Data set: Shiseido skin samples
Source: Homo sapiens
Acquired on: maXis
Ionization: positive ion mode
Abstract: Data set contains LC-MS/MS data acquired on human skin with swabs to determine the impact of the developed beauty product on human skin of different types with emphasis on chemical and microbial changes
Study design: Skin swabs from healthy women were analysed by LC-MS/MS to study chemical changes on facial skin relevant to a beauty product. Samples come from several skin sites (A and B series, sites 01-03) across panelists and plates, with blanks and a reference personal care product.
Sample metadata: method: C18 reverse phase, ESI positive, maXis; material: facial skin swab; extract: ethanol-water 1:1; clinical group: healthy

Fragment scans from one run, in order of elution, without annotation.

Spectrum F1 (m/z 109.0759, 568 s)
{"MZ": [109.074], "rel": [100.0]}

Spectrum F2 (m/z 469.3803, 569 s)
{"MZ": [110.111,159.071,239.028,287.179,298.867,334.814,377.081,451.272,452.365,467.375,469.379], "rel": [10.4,7.1,9.0,15.4,7.4,2.0,7.0,6.6,5.4,7.3,100.0]}

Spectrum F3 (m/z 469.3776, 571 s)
{"MZ": [117.096,167.142,169.062,173.015,195.113,231.200,268.962,287.172,319.145,423.923,451.457,467.333,467.364,469.377], "rel": [11.7,8.2,7.7,8.7,9.0,8.8,6.7,17.7,7.2,2.3,5.0,11.9,7.4,100.0]}

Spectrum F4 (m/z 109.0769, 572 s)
{"MZ": [99.510,109.076], "rel": [35.6,100.0]}

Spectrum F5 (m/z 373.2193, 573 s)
{"MZ": [90.975,117.040,162.909,176.070,207.948,292.770,306.214,309.100,328.143,353.318,355.315,362.201,366.897,371.206,371.235,371.280,371.307,373.219], "rel": [27.4,17.0,16.2,15.2,16.0,4.5,20.9,15.2,15.2,20.2,25.7,12.2,17.5,19.0,28.2,15.0,20.4,100.0]}

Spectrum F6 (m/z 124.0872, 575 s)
{"MZ": [123.052,123.091,123.965,124.036,124.088,124.149], "rel": [0.6,10.8,2.1,2.5,100.0,1.0]}

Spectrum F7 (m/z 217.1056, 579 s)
{"MZ": [80.946,217.102], "rel": [40.2,100.0]}

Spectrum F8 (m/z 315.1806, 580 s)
{"MZ": [190.900,246.232,313.202,313.236,313.275,315.176], "rel": [6.0,21.6,16.6,16.8,5.8,100.0]}

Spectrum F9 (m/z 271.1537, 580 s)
{"MZ": [247.970,254.963,269.145,271.153], "rel": [25.1,33.7,28.2,100.0]}

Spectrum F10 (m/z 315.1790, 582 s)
{"MZ": [149.056,281.248,313.224,315.182], "rel": [18.6,18.1,17.7,100.0]}

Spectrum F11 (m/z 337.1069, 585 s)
{"MZ": [133.163,158.962,208.908,269.997,335.144,335.175,337.108], "rel": [5.0,14.7,11.0,10.3,8.3,6.0,100.0]}

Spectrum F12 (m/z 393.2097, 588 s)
{"MZ": [113.133,149.023,207.025,226.953,257.099,335.213,347.982,391.193,391.293,393.207], "rel": [13.1,10.5,11.6,12.8,17.7,2.3,9.0,6.2,17.3,100.0]}

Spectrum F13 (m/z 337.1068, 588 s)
{"MZ": [164.906,206.084,335.179,335.221,337.105], "rel": [8.0,8.7,6.6,12.0,100.0]}

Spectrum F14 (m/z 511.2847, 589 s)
{"MZ": [142.937,144.932,150.928,218.933,237.163,243.208,271.270,276.878,304.976,451.244,465.771,491.792,498.861,509.501], "rel": [100.0,14.4,16.7,14.1,4.2,19.3,16.9,16.9,18.6,7.5,13.6,11.5,4.2,14.1]}

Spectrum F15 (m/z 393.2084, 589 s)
{"MZ": [88.082,158.957,244.991,279.086,377.326,391.205,393.209], "rel": [27.8,5.2,9.2,14.6,15.0,11.2,100.0]}

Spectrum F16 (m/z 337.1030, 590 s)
{"MZ": [202.101,285.703,290.980,296.170,296.343,319.280,335.250,337.104], "rel": [10.1,6.8,15.4,12.4,9.2,8.7,12.1,100.0]}

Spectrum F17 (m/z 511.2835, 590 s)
{"MZ": [142.937,160.958,189.167,206.882,226.947,285.146,445.745,452.883,509.327,511.283], "rel": [100.0,18.6,12.5,15.2,10.3,16.9,7.1,14.2,16.7,62.5]}

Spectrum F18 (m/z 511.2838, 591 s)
{"MZ": [142.939,508.355,511.286], "rel": [100.0,4.1,29.2]}

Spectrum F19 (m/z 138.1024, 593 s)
{"MZ": [121.040,138.104], "rel": [19.8,100.0]}

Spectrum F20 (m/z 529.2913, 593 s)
{"MZ": [80.950,107.969,135.051,142.938,158.094,160.949,190.925,192.910,205.195,226.949,324.897,509.739,511.280,512.289,512.327,513.275,526.359,529.298], "rel": [21.3,11.0,15.4,88.8,11.9,20.8,10.6,10.6,18.6,8.1,13.6,12.3,100.0,27.9,15.7,7.8,8.0,20.2]}

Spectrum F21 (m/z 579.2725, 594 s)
{"MZ": [142.937,164.921,210.926,258.956,283.265,579.267], "rel": [4.8,100.0,15.5,4.8,5.6,20.3]}

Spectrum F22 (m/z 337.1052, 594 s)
{"MZ": [115.964,335.171,335.224,337.108], "rel": [6.9,11.0,27.6,100.0]}

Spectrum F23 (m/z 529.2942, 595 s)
{"MZ": [142.938,144.931,147.103,158.910,160.950,161.959,283.293,511.283,511.466,512.283,513.289,521.823,527.382,529.301], "rel": [100.0,5.3,6.1,10.0,21.3,8.6,5.1,49.3,4.0,11.5,5.0,4.1,4.8,17.5]}

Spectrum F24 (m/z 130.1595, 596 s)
{"MZ": [112.086,130.159], "rel": [2.6,100.0]}

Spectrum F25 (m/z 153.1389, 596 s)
{"MZ": [111.068,153.138], "rel": [22.2,100.0]}

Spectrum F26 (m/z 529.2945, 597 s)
{"MZ": [142.939,144.940,160.948,226.947,228.962,294.938,304.963,362.924,395.138,425.846,460.773,511.275,512.282,514.312,527.267,529.300], "rel": [100.0,13.8,4.1,13.6,6.5,7.7,6.2,9.8,6.4,7.0,5.0,24.5,23.0,5.5,4.0,12.2]}

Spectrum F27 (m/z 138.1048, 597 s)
{"MZ": [97.074,121.075,138.102], "rel": [2.5,8.0,100.0]}

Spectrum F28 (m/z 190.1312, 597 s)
{"MZ": [108.090,147.093,163.115,164.926,174.112,190.134], "rel": [13.3,7.2,18.0,9.3,12.4,100.0]}

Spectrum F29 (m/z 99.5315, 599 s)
{"MZ": [79.000,79.018,87.005,88.004,88.024,89.003,91.024,96.011,97.009,97.028,98.007], "rel": [7.9,39.1,8.1,19.2,100.0,8.8,7.4,7.4,18.2,54.0,18.3]}

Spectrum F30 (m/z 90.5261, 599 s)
{"MZ": [79.019,88.023,88.096,90.527], "rel": [39.9,100.0,5.9,16.8]}
